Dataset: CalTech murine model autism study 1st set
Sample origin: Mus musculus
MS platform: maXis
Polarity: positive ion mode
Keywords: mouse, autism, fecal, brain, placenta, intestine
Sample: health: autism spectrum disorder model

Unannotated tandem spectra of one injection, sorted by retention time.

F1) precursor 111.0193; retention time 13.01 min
88.0048=666
97.0112=771
100.0122=999
106.0129=456
107.9031=368
109.0148=596

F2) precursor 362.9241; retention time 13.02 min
80.9474=185
90.9752=368
91.9842=90
118.9576=80
135.0492=82
158.9611=247
208.9106=85
226.9513=999
226.9911=111
233.9208=90

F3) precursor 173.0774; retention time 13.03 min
130.0617=46
131.0603=76
151.9384=102
159.0919=59
173.0780=999

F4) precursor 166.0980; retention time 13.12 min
109.0996=84
119.9580=67
124.0840=554
125.0831=354
137.9677=81
148.0896=111
150.0679=74
166.0952=999

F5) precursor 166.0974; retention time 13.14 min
80.9449=114
82.9349=98
96.0052=47
107.0587=133
123.0853=67
124.0873=388
125.0709=71
150.1135=106
166.1008=999

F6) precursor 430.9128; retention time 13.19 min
80.9450=148
90.9760=325
135.0043=205
158.9643=136
191.0251=144
218.9220=124
226.9515=999
238.8609=144
390.9797=136
429.2734=128

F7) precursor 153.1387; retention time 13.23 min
89.0015=51
110.0694=59
112.0773=57
135.9272=37
153.1358=999

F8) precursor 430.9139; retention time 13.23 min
158.9623=322
162.9967=217
196.8705=123
226.9510=999
294.9491=116
302.9818=131
346.9896=191
362.9200=176
428.3449=105
429.2545=109

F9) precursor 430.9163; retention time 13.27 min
80.9467=132
90.9767=517
158.9651=314
177.0455=98
206.8902=111
226.9526=999
299.9139=125
362.9337=172
428.3071=159
429.2796=108

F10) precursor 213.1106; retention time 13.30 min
116.0491=59
171.0680=100
213.1125=999

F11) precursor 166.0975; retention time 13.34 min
81.0404=156
82.9442=108
120.9618=87
124.0855=653
125.0804=99
148.1090=121
149.0885=121
164.1261=78
166.1006=999

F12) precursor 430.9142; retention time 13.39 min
80.9483=251
158.9630=186
208.1057=107
218.8992=107
226.1410=127
226.9487=999
264.8497=169
293.0595=152
428.3105=110
429.3081=114

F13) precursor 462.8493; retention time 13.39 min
80.9251=116
90.9727=193
158.9626=436
202.9788=120
213.0161=131
216.9138=153
226.9502=999
232.0513=138
243.9307=116
394.7734=124

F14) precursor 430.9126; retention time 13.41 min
90.9767=277
158.9655=235
190.0201=134
196.8660=116
226.9527=999
267.0598=110
294.9525=98
362.9219=143
428.3027=122
429.3103=119

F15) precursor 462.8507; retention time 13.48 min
90.9754=230
172.9849=80
190.0171=83
226.9490=999
259.9150=80
268.8603=67
274.9150=86
350.8088=72
394.2600=108
461.0062=103

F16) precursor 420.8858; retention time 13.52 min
80.9467=943
90.9756=328
190.8991=282
191.8651=148
216.9229=999
226.2149=157
226.9504=541
229.8432=148
235.0448=190
298.9899=180

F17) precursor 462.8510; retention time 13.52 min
90.9763=596
135.0054=157
158.9642=708
163.0056=184
178.0104=125
188.9276=148
196.8703=139
216.9284=130
226.9520=999
294.9111=130

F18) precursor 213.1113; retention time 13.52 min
82.9441=111
96.9207=72
130.0863=111
172.0105=131
213.1115=999

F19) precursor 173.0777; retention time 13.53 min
130.0614=165
173.0775=999

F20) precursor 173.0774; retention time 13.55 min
90.0510=66
92.8979=58
130.0582=185
141.0424=76
144.0800=46
173.0790=999

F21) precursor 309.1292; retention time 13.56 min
80.9452=173
90.9749=133
140.0694=101
140.9021=54
158.9621=148
184.8836=76
190.8844=79
193.1358=87
288.1025=76
309.1302=999

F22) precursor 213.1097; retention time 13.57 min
130.0792=64
145.0389=62
213.1107=999

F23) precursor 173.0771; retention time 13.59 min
75.0472=36
130.0582=100
141.9226=44
173.0770=999

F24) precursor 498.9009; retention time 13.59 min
90.9751=433
101.0652=137
101.0748=133
158.9638=699
175.0126=124
216.9244=159
218.9195=137
226.9513=999
287.9808=128
432.8393=128

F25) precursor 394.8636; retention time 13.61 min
80.9469=120
90.9769=338
107.9647=172
140.9017=113
158.9620=172
162.9896=109
168.0333=106
226.9499=999
329.0212=134
393.2080=151

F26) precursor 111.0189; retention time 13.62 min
97.0102=999
106.0045=709

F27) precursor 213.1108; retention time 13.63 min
135.9480=63
145.0798=87
174.0911=42
195.1243=49
213.1120=999

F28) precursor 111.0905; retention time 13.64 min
88.0034=194
97.0084=675
97.9975=115
106.0098=158
109.0210=87
111.0901=999

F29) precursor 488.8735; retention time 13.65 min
90.9757=412
158.9646=349
184.8855=174
216.9214=574
226.9498=999
310.8287=230
318.8436=157
352.9391=221
420.8766=298
487.3274=451

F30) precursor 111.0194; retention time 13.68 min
78.9977=757
97.0107=757
106.0101=999
106.9898=896

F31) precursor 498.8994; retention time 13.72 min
135.0004=198
158.9587=336
184.8850=224
216.9270=220
218.9215=168
226.9494=999
330.0549=155
337.9633=151
362.9238=220
432.8536=220

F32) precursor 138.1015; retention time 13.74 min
80.9479=275
138.1028=999

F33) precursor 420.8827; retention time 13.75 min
80.9450=166
82.9404=128
90.9745=294
106.9656=147
216.9203=739
217.9270=180
218.9220=388
226.9495=999
352.8922=156
418.2072=137

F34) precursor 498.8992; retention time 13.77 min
158.9635=377
184.8836=131
206.8933=151
216.9216=184
226.9494=999
233.9097=151
362.9172=168
363.0360=184
430.9161=172
497.3551=242

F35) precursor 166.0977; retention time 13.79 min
80.9468=205
81.0463=147
110.0601=108
115.9576=77
123.0873=101
124.0861=445
125.0807=120
149.0655=70
166.1005=999

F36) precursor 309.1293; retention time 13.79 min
80.9391=89
90.9745=372
140.9007=131
226.9226=89
242.9290=93
248.0526=93
254.0548=148
269.0369=127
307.1934=135
309.1304=999

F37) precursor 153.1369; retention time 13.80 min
92.9057=63
111.0782=34
125.0784=40
135.0567=36
135.0908=53
151.0373=40
153.1369=999

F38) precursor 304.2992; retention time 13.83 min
80.9481=79
90.9729=68
91.0549=246
162.0492=109
190.0170=71
195.0172=90
212.2376=175
217.0199=65
234.1743=71
304.3019=999

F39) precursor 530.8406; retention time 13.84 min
90.9759=170
158.9634=220
184.8879=135
216.9181=181
226.9512=999
228.9523=174
307.7486=127
330.8114=131
362.9129=243
407.0005=143

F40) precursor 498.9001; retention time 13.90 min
80.9466=141
90.9794=157
101.0687=113
158.9624=745
162.9967=121
216.9220=144
226.9500=999
268.0093=113
362.9241=298
430.9123=166

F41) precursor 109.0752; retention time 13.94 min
107.9605=111
108.0783=76
108.5149=118
109.0747=999

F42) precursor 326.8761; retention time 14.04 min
82.9409=107
90.9771=999
158.9631=755
185.2031=104
190.9119=133
208.9644=104
261.8991=114
267.0618=120
289.1594=143
325.1720=117

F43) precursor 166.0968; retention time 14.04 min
108.0038=110
120.9705=136
124.0837=329
125.0815=254
125.1051=88
137.0902=123
148.0899=263
149.0680=114
149.1075=114
166.0988=999

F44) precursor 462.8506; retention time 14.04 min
90.9757=135
145.9348=130
158.9598=536
216.9205=158
226.9509=999
258.1475=122
270.9765=126
336.8215=153
348.9495=126
352.9242=158

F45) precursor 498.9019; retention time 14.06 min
80.9499=71
90.9762=400
158.9604=200
179.0595=75
226.9515=999
274.8846=73
294.9369=137
320.8685=85
362.9388=134
388.9396=73

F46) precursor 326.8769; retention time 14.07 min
90.9752=612
135.0022=154
158.9653=999
190.8984=154
216.8972=110
216.9188=164
261.8934=260
263.8929=215
279.1143=113
326.8786=198

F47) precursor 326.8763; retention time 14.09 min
90.9757=779
158.9633=999
190.9010=77
190.9702=83
258.0177=140
279.8234=80
279.8873=102
279.9064=179
281.9046=168
325.3449=85

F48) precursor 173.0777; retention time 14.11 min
130.0639=56
154.1819=93
161.9699=62
173.0764=999

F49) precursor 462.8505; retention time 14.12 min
80.9504=220
87.9772=143
90.8629=170
90.9766=896
158.9618=708
226.9503=999
227.9633=175
267.0730=184
324.9287=157
326.8765=170

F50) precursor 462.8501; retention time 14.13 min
82.9482=93
90.9758=173
135.0030=104
158.9620=184
162.9955=60
226.9515=999
234.0344=104
276.9453=62
294.9240=62
324.8148=93

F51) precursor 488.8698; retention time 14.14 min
80.9472=205
162.9949=256
184.8936=279
216.9212=999
218.9172=271
226.9489=713
294.9327=190
420.8762=310
487.2800=290
487.3235=465

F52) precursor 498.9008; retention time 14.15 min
90.9778=404
158.9597=228
216.9264=352
226.9484=999
227.9556=146
261.0198=112
294.9409=303
362.9241=554
495.7891=116
497.3288=131

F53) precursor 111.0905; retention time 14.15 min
82.0615=98
97.0069=106
100.0081=110
100.9443=61
106.0146=220
108.9959=110
111.0914=999

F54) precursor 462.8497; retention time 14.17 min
82.9424=141
90.9751=672
132.9837=119
135.0015=128
158.9618=818
167.0041=115
216.9290=150
226.9534=999
270.9776=124
395.0079=141

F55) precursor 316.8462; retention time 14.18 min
80.9475=999
107.9665=92
133.9306=99
142.0886=92
148.9346=143
177.9743=121
191.9004=107
208.9110=121
216.9261=92
264.9482=95

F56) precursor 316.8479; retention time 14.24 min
80.9487=999
82.9449=341
90.9743=120
107.9673=272
132.9874=101
148.9320=497
150.9336=207
177.0929=138
188.9558=124
208.8945=203

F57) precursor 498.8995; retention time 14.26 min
90.9769=295
135.0002=153
158.9617=512
218.9287=167
226.9500=999
227.9510=149
294.9347=146
362.9174=203
430.9095=142
442.2958=149

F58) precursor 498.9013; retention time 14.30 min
90.9759=233
158.9611=322
184.8874=138
206.1074=95
216.9217=130
226.9498=999
330.9356=105
362.9239=496
430.8861=102
496.9803=97

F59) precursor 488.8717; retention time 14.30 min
80.9464=250
90.9723=171
158.9608=641
162.9974=274
216.9191=313
226.9471=999
352.8996=225
354.8984=245
487.3257=646
487.3578=348

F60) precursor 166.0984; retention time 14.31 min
110.0947=133
120.9685=101
123.0930=110
124.0840=513
125.0840=243
147.9566=119
149.0917=376
166.1013=999

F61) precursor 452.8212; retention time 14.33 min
80.9462=251
90.9735=146
158.9540=120
162.9983=109
190.0891=112
216.9194=999
218.9204=153
226.9502=202
245.1160=97
393.0506=101

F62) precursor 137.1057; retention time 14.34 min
80.9469=178
106.0689=58
120.0534=83
137.1060=999

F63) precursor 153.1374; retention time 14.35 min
151.9411=36
152.0760=29
152.1161=173
153.0009=66
153.1112=166
153.1380=999

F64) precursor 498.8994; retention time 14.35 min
90.9754=146
117.9877=125
158.9626=216
216.9231=152
226.9505=999
227.9557=109
272.9711=94
362.8624=109
362.9291=486
432.9220=88

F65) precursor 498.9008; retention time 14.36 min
90.9759=358
158.9630=213
162.9950=96
216.9130=99
226.9521=999
279.0474=117
362.9257=472
428.7472=114
430.9149=201
497.3055=125

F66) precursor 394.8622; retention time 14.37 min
80.9491=192
87.9769=128
90.9774=325
158.9648=651
184.8870=124
189.0522=119
210.9615=105
226.9506=999
235.9960=179
393.2094=179

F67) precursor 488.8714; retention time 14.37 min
80.9463=281
90.9742=427
148.9346=183
150.9359=263
158.9676=394
216.9219=713
226.9519=999
352.8901=295
418.9899=206
487.3253=460

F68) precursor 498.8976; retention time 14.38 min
90.9749=382
158.9648=443
162.9975=110
216.9177=209
226.9491=999
265.8328=93
294.9348=87
357.2044=127
362.9240=345
430.9129=376

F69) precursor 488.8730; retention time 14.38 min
82.9465=191
90.9749=379
135.0008=191
158.9647=343
216.9242=667
218.9212=160
226.9137=222
226.9492=999
352.8965=242
487.3340=652

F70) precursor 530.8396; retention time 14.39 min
80.9466=84
90.9753=113
135.0013=140
158.9599=256
206.9062=84
226.9514=999
238.9148=80
271.9824=72
362.9194=118
401.8206=70

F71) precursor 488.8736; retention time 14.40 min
90.9755=352
151.1259=152
158.9639=699
184.8870=165
216.9253=712
226.9519=999
284.9042=161
352.9003=560
420.8944=204
487.3159=452

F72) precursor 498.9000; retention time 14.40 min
80.9474=108
90.9754=215
109.9743=113
158.9627=375
165.9264=116
216.9232=116
226.9512=999
260.9482=130
362.9337=204
495.8093=119

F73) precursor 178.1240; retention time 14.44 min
119.0332=83
156.9151=114
178.1219=999

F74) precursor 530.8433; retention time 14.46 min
90.9763=104
158.9643=298
163.0000=85
226.9505=999
262.9099=80
296.8593=90
297.0701=78
362.9347=104
396.9164=116
460.9604=80

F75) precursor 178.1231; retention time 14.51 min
119.0477=97
121.0818=113
138.1015=133
171.9429=61
178.1253=999

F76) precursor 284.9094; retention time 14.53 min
80.9464=320
90.9741=254
148.9810=112
172.0759=121
216.9241=999
217.9278=92
218.9244=137
231.9064=100
258.8852=121
261.9003=204

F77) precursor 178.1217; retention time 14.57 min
81.0647=83
91.0510=69
119.0420=216
124.0503=78
137.0905=75
151.0897=83
159.0873=66
160.0972=69
178.1203=999

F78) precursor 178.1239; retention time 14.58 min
91.0510=26
119.0468=58
120.0807=26
121.0905=61
125.0790=61
138.1118=56
151.1272=67
161.1077=89
178.1219=999

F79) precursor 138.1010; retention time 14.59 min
80.9463=32
134.0828=27
138.1015=999

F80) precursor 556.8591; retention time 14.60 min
80.9453=218
91.9730=195
158.9643=395
216.9187=622
226.9491=999
294.9414=242
352.8949=697
354.8995=149
362.9194=242
420.8744=548

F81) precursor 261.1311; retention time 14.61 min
124.0880=81
158.9613=64
161.0922=50
179.0042=78
187.0967=59
196.0040=42
220.1559=70
242.1633=70
259.1685=67
261.1306=999

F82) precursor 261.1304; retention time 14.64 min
124.0838=155
134.0703=310
138.1004=225
144.0552=169
161.0749=155
189.0903=169
205.1244=162
213.8826=239
216.9081=176
261.1289=999

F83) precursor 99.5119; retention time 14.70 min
79.0006=99
79.9906=53
87.0037=53
88.0037=425
88.0507=53
92.9480=92
96.0091=48
97.0084=999
97.0752=65
98.0083=82

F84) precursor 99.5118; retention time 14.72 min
79.0016=73
88.0033=259
88.9530=20
90.9451=24
92.9467=93
97.0094=999
98.0079=51

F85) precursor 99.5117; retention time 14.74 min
74.9333=21
78.9881=35
87.0002=38
88.0030=446
89.0010=93
96.0060=56
97.0091=999
97.1199=32
98.0087=96

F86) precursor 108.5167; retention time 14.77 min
77.0009=111
86.0060=273
86.9642=105
87.0031=999
88.0028=180
95.0105=195
96.0087=288
97.0089=255
98.0126=513
100.0129=99

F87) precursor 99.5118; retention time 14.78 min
77.9968=26
78.9970=60
87.0032=250
88.0042=290
89.0015=51
90.9440=26
96.0091=273
96.9607=24
97.0089=999
98.0051=94

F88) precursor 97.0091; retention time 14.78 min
76.9991=205
85.0070=542
86.0039=317
87.0042=999
94.0099=299
97.0075=906

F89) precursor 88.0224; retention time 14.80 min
85.0131=196
86.0047=999

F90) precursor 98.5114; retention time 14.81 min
77.9982=102
86.0068=41
87.0039=903
88.0024=88
88.0223=37
90.9476=45
95.0114=102
95.0308=24
96.0086=999
97.0094=274

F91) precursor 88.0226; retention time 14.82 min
86.0058=999

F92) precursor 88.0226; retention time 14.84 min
81.9355=97
86.0046=999

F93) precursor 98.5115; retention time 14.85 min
77.9998=81
82.9959=23
86.0063=64
87.0033=999
90.0055=20
90.9467=38
95.0113=94
96.0089=998
97.0080=27

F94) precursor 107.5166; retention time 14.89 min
86.0083=982
87.0025=590
93.0196=999
95.0105=868
96.0082=319
97.0095=262
97.9315=279
97.9499=328
105.0149=287
105.0353=328

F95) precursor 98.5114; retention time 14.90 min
77.9981=70
86.0048=75
87.0034=999
88.9524=20
90.9468=61
95.0109=82
96.0086=970

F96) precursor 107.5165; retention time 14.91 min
79.0190=77
84.0179=136
86.0065=999
87.0058=122
95.0112=217
96.0061=111
97.0043=81
97.9536=240
104.9978=122
105.9973=125

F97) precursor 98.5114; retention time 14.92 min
77.9990=72
86.0063=81
87.0036=999
88.0049=36
90.0049=23
90.9463=52
95.0108=61
96.0087=983
97.0094=44

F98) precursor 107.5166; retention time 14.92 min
84.0158=999
86.0058=688
87.0043=649
93.0169=428
95.0100=986

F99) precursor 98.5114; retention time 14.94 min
77.9981=45
86.0051=79
87.0037=999
90.9471=42
95.0116=28
96.0087=729
97.0084=44

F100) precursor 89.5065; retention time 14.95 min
77.9990=43
86.0057=86
87.0034=999

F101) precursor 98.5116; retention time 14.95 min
77.9984=97
86.0065=62
87.0038=999
88.0041=24
90.9478=57
95.0118=21
96.0089=487
97.0089=38

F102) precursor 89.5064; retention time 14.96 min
77.9973=105
81.9320=22
86.0059=76
87.0039=999
88.0041=42

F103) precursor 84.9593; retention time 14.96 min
77.9997=155
81.9418=108
84.9596=999

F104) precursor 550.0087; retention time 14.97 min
115.9578=155
133.9700=99
526.9947=974
527.4919=305
538.4998=999
539.0027=334
539.4962=77
540.0048=95
540.4996=99
545.9593=70

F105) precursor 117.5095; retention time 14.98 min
92.9452=961
94.0136=807
97.9679=999
97.9923=743
103.0168=500
107.9519=640
109.9950=461
113.9638=615
115.9629=884
116.0051=512

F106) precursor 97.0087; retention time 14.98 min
77.9986=104
86.0062=86
87.0037=999
90.9475=106
95.0130=23
97.0101=27

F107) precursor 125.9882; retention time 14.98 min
84.9588=999
90.9475=170
92.9516=134
102.9493=166
102.9679=333
114.9685=127
116.9675=545
117.0052=101
124.0412=242
124.0861=212

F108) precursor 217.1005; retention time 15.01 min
91.8932=571
112.9743=571
131.9734=777
151.9338=999
152.9633=777
166.9886=698
171.9652=507
177.9427=523
178.9449=872
191.9928=507

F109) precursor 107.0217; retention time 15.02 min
84.0170=535
85.0185=216
86.0066=999
87.0049=636
90.9468=407
93.0182=592
95.9963=235
96.0093=802
99.9488=388
105.0217=280

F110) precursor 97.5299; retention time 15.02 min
77.9971=33
81.9370=24
86.0060=139
87.0037=999
87.0520=21
90.9473=138
95.0088=34
96.0097=719
